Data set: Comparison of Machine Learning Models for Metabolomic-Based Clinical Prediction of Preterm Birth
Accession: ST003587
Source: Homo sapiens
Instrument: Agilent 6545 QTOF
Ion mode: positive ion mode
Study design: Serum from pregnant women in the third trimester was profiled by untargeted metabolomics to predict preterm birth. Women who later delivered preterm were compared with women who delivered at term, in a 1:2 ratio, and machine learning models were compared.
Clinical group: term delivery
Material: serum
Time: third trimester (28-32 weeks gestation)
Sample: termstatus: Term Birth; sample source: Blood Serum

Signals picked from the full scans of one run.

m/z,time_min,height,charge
91.504,12.31,3.9e3,-
357.238,12.31,1.5e3,-
490.351,12.32,2.1e3,-
115.963,12.32,1.6e3,-
118.122,12.33,1.5e3,-
114.956,12.33,1.1e3,-
832.576,12.35,1.2e3,1
809.501,12.35,6.7e3,1
123.091,12.35,2.4e3,-
508.580,12.35,9.8e2,-
467.274,12.35,9.3e2,1
451.301,12.36,1.6e3,1
305.246,12.37,3.9e3,1
349.210,12.37,2.3e3,1
429.153,12.37,1.7e3,1
417.197,12.37,1.0e3,-
140.068,12.38,1.9e3,-
365.160,12.38,1.0e3,-
381.203,12.41,1.5e3,1
568.564,12.41,1.0e3,1
737.442,12.42,9.4e2,1
186.980,12.42,3.7e3,-
357.238,12.43,3.3e3,1
98.961,12.44,6.6e3,-
99.968,12.44,2.8e3,-
145.954,12.44,2.5e3,-
100.956,12.44,2.1e3,-
143.959,12.44,6.3e3,-
139.987,12.44,2.4e3,-
140.995,12.44,2.0e3,-
521.307,12.44,1.6e3,1
101.964,12.44,1.2e3,-
544.383,12.44,8.8e2,-
141.983,12.44,8.8e2,-
126.967,12.45,1.3e3,-
142.991,12.45,1.0e3,-
85.941,12.46,1.3e3,-
548.393,12.47,1.4e3,1
525.317,12.48,5.3e3,1
451.301,12.48,3.0e3,1
435.270,12.49,1.2e3,-
341.159,12.49,1.1e3,-
473.283,12.49,8.8e2,-
343.221,12.49,1.4e3,-
531.256,12.49,8.8e2,-
463.338,12.50,3.7e3,1
437.192,12.50,2.1e3,1
398.263,12.50,1.0e3,-
533.378,12.50,9.1e2,-
226.951,12.50,2.9e3,-
559.395,12.50,2.6e3,1
561.410,12.50,2.4e3,-
90.976,12.50,2.2e3,-
513.352,12.50,1.8e3,1
485.320,12.50,1.7e3,1
325.210,12.50,1.2e3,-
511.335,12.50,1.2e3,1
393.197,12.50,1.2e3,-
353.265,12.50,1.1e3,-
633.468,12.50,1.0e3,1
707.374,12.50,9.7e2,1
515.368,12.50,9.2e2,1
535.395,12.51,4.4e3,1
489.353,12.51,3.5e3,1
140.067,12.51,2.9e3,-
557.377,12.51,1.6e3,1
281.247,12.51,1.1e3,1
531.362,12.51,1.5e3,1
509.379,12.52,3.1e3,1
487.338,12.52,1.9e3,1
405.153,12.52,1.9e3,-
640.343,12.52,8.9e2,1
381.203,12.55,1.7e3,1
99.968,12.60,2.7e3,-
145.954,12.60,2.2e3,-
143.959,12.61,5.6e3,-
186.980,12.61,3.3e3,-
85.941,12.61,1.4e3,-
98.961,12.62,5.3e3,-
115.963,12.62,1.2e3,-
140.995,12.62,1.9e3,-
139.988,12.62,1.9e3,-
114.956,12.62,1.0e3,-
548.611,12.63,8.8e2,-
101.964,12.63,1.0e3,-
243.883,12.64,1.7e3,-
536.611,12.65,9.7e2,1
447.270,12.65,9.2e2,-
284.910,12.67,1.0e3,-
303.153,12.73,1.3e3,-
363.181,12.75,4.5e3,1
296.293,12.76,9.9e2,-
535.323,12.79,3.9e3,1
558.398,12.79,2.2e3,1
502.387,12.86,1.2e3,1
469.387,12.90,2.9e3,1
514.445,12.91,1.2e3,1
521.418,12.92,1.3e3,1
582.205,12.95,1.2e3,1
559.129,12.96,1.5e3,1
554.174,12.96,8.9e2,-
542.384,12.97,1.1e3,-
513.351,12.98,3.0e3,1
605.374,12.98,1.2e3,1
543.397,12.98,1.0e3,-
583.393,12.98,4.8e3,1
519.306,12.98,2.2e3,1
591.385,12.98,1.7e3,-
559.394,12.98,1.2e3,1
613.441,12.98,1.1e3,1
489.353,12.99,2.1e3,1
140.068,12.99,1.9e3,-
515.368,12.99,1.7e3,-
537.410,12.99,1.7e3,1
541.384,12.99,1.1e3,-
493.324,12.99,1.0e3,-
511.335,12.99,8.6e2,-
90.976,12.99,3.5e3,-
607.390,12.99,2.4e3,1
158.963,13.00,3.5e3,-
226.951,13.00,6.7e3,-
107.967,13.01,1.3e3,-
430.912,13.01,8.6e2,-
294.937,13.02,1.0e3,-
395.219,13.04,5.5e3,1
461.285,13.04,2.3e3,1
90.507,13.08,1.3e3,-
514.445,13.08,1.1e3,-
143.959,13.08,3.1e3,-
460.267,13.08,1.1e3,-
184.985,13.09,5.6e3,1
98.961,13.09,2.9e3,-
99.968,13.09,1.5e3,-
145.954,13.09,1.3e3,-
140.995,13.09,1.1e3,-
100.956,13.09,1.1e3,-
139.987,13.09,1.1e3,-
406.328,13.11,3.4e3,1
489.353,13.13,1.2e3,1
513.351,13.13,4.4e3,1
140.067,13.13,2.1e3,-
639.455,13.13,1.7e3,1
535.332,13.13,8.9e2,-
617.473,13.14,3.1e3,1
613.441,13.14,9.4e2,-
535.395,13.14,2.6e3,1
90.976,13.14,2.4e3,-
589.442,13.14,1.9e3,1
243.941,13.14,1.7e3,-
517.384,13.14,1.3e3,1
557.377,13.14,1.2e3,1
611.424,13.14,9.0e2,1
561.410,13.14,8.6e2,1
615.457,13.15,3.1e3,1
637.439,13.15,9.9e2,-
607.390,13.15,2.5e3,1
535.301,13.15,1.2e3,-
339.181,13.18,2.1e3,-
407.169,13.20,1.1e3,-
460.267,13.25,1.4e3,1
105.954,13.67,1.8e3,-
365.134,13.88,1.5e3,1
617.473,14.12,2.6e3,1
519.400,14.12,1.7e3,1
542.476,14.13,8.6e2,-
418.327,14.23,1.7e3,1
441.403,14.24,1.1e3,1
396.346,14.24,9.4e2,1
103.955,14.29,4.4e3,-
413.264,14.44,9.6e2,1
494.564,14.45,9.2e2,-
393.296,14.52,1.5e3,1
629.232,14.59,9.4e2,1
284.114,14.60,1.0e3,-
607.251,14.60,9.3e2,1
641.188,14.61,1.7e3,1
299.138,14.63,3.2e3,-
584.261,14.63,6.8e3,-
162.944,14.71,1.3e3,-
116.952,14.72,2.1e3,-
92.503,14.72,2.0e3,-
147.952,14.72,1.2e3,-
142.991,14.72,3.2e3,-
117.959,14.72,2.0e3,-
338.341,14.73,3.9e3,1
113.947,14.73,9.4e2,-
84.945,14.74,2.3e3,-
252.972,14.74,1.2e3,-
87.936,14.74,2.3e3,-
138.980,14.74,2.2e3,-
78.999,14.74,1.3e3,-
74.937,14.74,9.3e2,-
114.956,14.75,6.3e3,-
85.941,14.75,5.5e3,-
284.910,14.75,4.7e3,1
126.967,14.75,4.6e3,1
101.964,14.75,4.5e3,-
124.964,14.75,3.9e3,-
160.949,14.75,3.1e3,-
91.008,14.75,2.5e3,-
92.006,14.75,1.6e3,-
57.934,14.75,1.5e3,-
102.954,14.75,1.3e3,-
115.964,14.76,4.9e3,-
141.983,14.76,3.1e3,-
125.972,14.76,1.0e3,-
188.978,14.76,1.9e3,-
71.990,14.76,1.4e3,-
71.492,14.76,9.6e2,-
203.970,14.77,5.2e3,-
111.020,14.77,1.2e3,-
86.941,14.77,1.0e3,-
70.495,14.77,9.8e2,-
614.533,14.84,1.2e3,1
317.268,14.86,1.5e3,-
653.426,14.87,2.0e3,1
281.247,14.87,2.6e3,-
619.489,14.87,2.1e3,1
226.951,15.06,1.5e3,-
90.507,15.08,3.0e3,-
619.489,15.08,9.4e2,-
122.053,15.24,3.7e3,-
924.013,16.10,3.7e3,-
